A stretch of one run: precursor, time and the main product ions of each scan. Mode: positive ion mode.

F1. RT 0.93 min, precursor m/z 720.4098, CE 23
mz_values = np.array([80.9480,164.8009,202.0887,252.2011,314.8578,505.8741])
intensity_values = np.array([43,43,100,47,48,50])

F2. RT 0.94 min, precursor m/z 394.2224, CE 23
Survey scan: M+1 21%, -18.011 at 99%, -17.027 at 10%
mz_values = np.array([53.0450,70.0830,71.9252,88.9781,219.7863,264.8772,349.1416])
intensity_values = np.array([50,53,52,100,69,54,60])

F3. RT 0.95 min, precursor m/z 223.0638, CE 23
mz_values = np.array([62.2660,65.1137,66.6847,71.9688,75.1632,93.3111,169.5111,194.5364,223.0627])
intensity_values = np.array([14,13,16,15,15,16,15,15,100])

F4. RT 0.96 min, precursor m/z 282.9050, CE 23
mz_values = np.array([159.0527,202.0657,228.9601])
intensity_values = np.array([54,100,51])

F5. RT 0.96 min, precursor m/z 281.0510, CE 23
mz_values = np.array([63.0115,81.0425,202.0891,228.9618,272.0365,281.0520])
intensity_values = np.array([17,16,28,100,16,86])

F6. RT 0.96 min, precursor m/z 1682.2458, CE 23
mz_values = np.array([162.8568,200.1509,228.9611,260.8170,282.1004,594.5281,928.9891,1193.9633,1604.7601])
intensity_values = np.array([74,91,95,87,85,100,96,87,95])

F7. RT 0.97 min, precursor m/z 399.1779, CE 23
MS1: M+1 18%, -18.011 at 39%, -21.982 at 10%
mz_values = np.array([55.9677,67.9358,102.1185,114.1105,193.9785,202.0656,228.9620,228.9745,308.3599,317.1047,399.1775])
intensity_values = np.array([2,2,2,2,2,4,2,2,2,2,100])

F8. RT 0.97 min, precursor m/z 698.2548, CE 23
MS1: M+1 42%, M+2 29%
mz_values = np.array([167.0486,221.0853,228.9631,239.0955,253.9302,292.6987,295.1032,453.7746,553.6160,568.7771,578.1714])
intensity_values = np.array([68,77,90,72,60,62,100,69,72,71,68])

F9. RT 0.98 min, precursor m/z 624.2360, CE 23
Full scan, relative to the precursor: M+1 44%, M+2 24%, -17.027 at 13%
mz_values = np.array([228.9670,304.8975,419.2652,454.1173])
intensity_values = np.array([100,72,70,69])

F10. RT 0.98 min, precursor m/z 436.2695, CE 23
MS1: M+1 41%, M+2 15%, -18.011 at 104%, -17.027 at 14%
mz_values = np.array([62.0754,100.0694,136.9726,228.9653,385.4653])
intensity_values = np.array([53,52,46,100,56])

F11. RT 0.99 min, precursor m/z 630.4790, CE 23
mz_values = np.array([81.0421,86.9375,123.0323,202.0889,364.7881,404.2055])
intensity_values = np.array([46,54,50,100,55,49])

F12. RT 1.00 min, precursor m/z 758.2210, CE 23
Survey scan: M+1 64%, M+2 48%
mz_values = np.array([82.9449,149.0449,157.1496,207.8611,221.0846,224.0866,225.0428,228.9628,239.0947,246.0945,281.0510,295.1026,299.0613,303.8789,341.0176,346.6797,355.0694,359.0292,415.0364,415.1046,429.0887,456.2260,503.1080,758.2205])
intensity_values = np.array([6,14,6,6,14,5,12,9,24,5,30,6,100,6,6,5,48,34,45,5,57,5,55,10])

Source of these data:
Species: Homo sapiens
Acquired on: Thermo Orbitrap Exploris 240
Sample: material: cultured fibroblast cells; time: 72 hours post infection; strain: HFF-hTERT fibroblasts; treatment: mock infection; chromatography: Reversed phase; Phenomenex Kinetex C18 (100 x 2.1mm,2.6um)
Data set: Measuring PC synthesis via Land Cycle in HCMV infected fibroblasts using labeled LPC(17:0).
